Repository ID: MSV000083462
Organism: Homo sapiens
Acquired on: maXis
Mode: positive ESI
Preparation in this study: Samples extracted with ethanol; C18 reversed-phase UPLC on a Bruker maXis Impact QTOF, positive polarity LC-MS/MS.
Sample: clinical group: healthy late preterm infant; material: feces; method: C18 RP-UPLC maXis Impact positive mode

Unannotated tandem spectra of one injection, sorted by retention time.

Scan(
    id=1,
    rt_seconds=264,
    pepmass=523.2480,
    peakList={133.104: 0.04, 169.053: 0.07, 215.186: 0.03, 309.265: 0.06, 337.258: 0.04, 355.271: 0.06, 425.279: 1.00, 426.281: 0.31, 427.285: 0.05, 430.305: 0.03, 443.289: 0.32, 444.293: 0.07, 523.248: 0.39}
)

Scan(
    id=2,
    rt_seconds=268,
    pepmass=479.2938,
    peakList={105.036: 0.21, 133.103: 0.09, 145.104: 0.06, 157.105: 0.06, 159.121: 0.06, 163.079: 1.00, 164.081: 0.10, 239.133: 0.16, 253.201: 0.07, 255.216: 0.06, 283.248: 0.05, 381.325: 0.05, 382.355: 0.06, 479.295: 0.11}
)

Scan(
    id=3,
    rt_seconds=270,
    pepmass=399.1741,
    peakList={99.046: 0.08, 105.035: 0.21, 145.053: 0.03, 147.121: 0.04, 149.063: 1.00, 150.067: 0.12}
)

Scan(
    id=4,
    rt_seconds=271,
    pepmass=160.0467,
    peakList={77.040: 0.23, 95.051: 0.30, 105.037: 1.00, 114.040: 0.04}
)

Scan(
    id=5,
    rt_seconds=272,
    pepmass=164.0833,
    peakList={77.040: 0.22, 95.051: 0.28, 105.037: 1.00, 106.041: 0.08}
)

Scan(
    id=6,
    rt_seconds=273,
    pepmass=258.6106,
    peakList={77.041: 0.04, 95.052: 0.04, 105.036: 1.00, 106.040: 0.09, 160.996: 0.12, 163.079: 0.31, 164.083: 0.05, 179.007: 0.25, 191.064: 0.04, 197.018: 0.46, 211.035: 0.05, 215.029: 0.74, 216.033: 0.05, 233.041: 0.04}
)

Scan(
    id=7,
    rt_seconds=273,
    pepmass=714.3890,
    peakList={105.036: 0.04, 126.058: 0.34, 138.059: 0.28, 144.070: 0.37, 163.081: 0.23, 168.069: 0.16, 186.081: 0.67, 187.083: 0.06, 204.092: 1.00, 205.096: 0.11, 393.061: 0.03}
)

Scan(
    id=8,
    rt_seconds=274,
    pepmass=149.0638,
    peakList={77.040: 0.28, 95.051: 0.34, 105.038: 1.00, 106.040: 0.11, 149.063: 0.20}
)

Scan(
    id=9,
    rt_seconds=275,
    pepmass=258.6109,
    peakList={95.051: 0.05, 105.036: 1.00, 106.039: 0.07, 133.020: 0.06, 160.995: 0.13, 163.081: 0.41, 164.084: 0.04, 179.007: 0.26, 197.018: 0.53, 198.021: 0.05, 211.031: 0.04, 215.029: 0.85, 216.032: 0.04, 233.039: 0.05}
)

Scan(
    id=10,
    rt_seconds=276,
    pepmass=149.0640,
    peakList={77.041: 0.25, 95.052: 0.37, 105.038: 1.00, 106.039: 0.10, 149.064: 0.18}
)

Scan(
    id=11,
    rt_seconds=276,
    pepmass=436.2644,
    peakList={122.030: 0.12, 145.104: 0.16, 147.120: 0.16, 159.122: 0.37, 161.138: 0.31, 239.184: 0.12, 253.204: 0.22, 279.219: 0.61, 297.230: 1.00, 298.233: 0.21, 315.241: 0.71, 316.244: 0.14, 419.237: 0.27, 436.260: 0.15}
)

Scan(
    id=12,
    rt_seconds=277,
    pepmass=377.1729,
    peakList={105.036: 0.26, 145.075: 0.09, 160.996: 0.10, 179.007: 0.23, 191.065: 0.10, 197.018: 0.39, 197.089: 0.21, 206.095: 0.14, 209.074: 0.13, 215.029: 0.69, 258.110: 1.00, 277.083: 0.09, 295.094: 0.48, 313.106: 0.30}
)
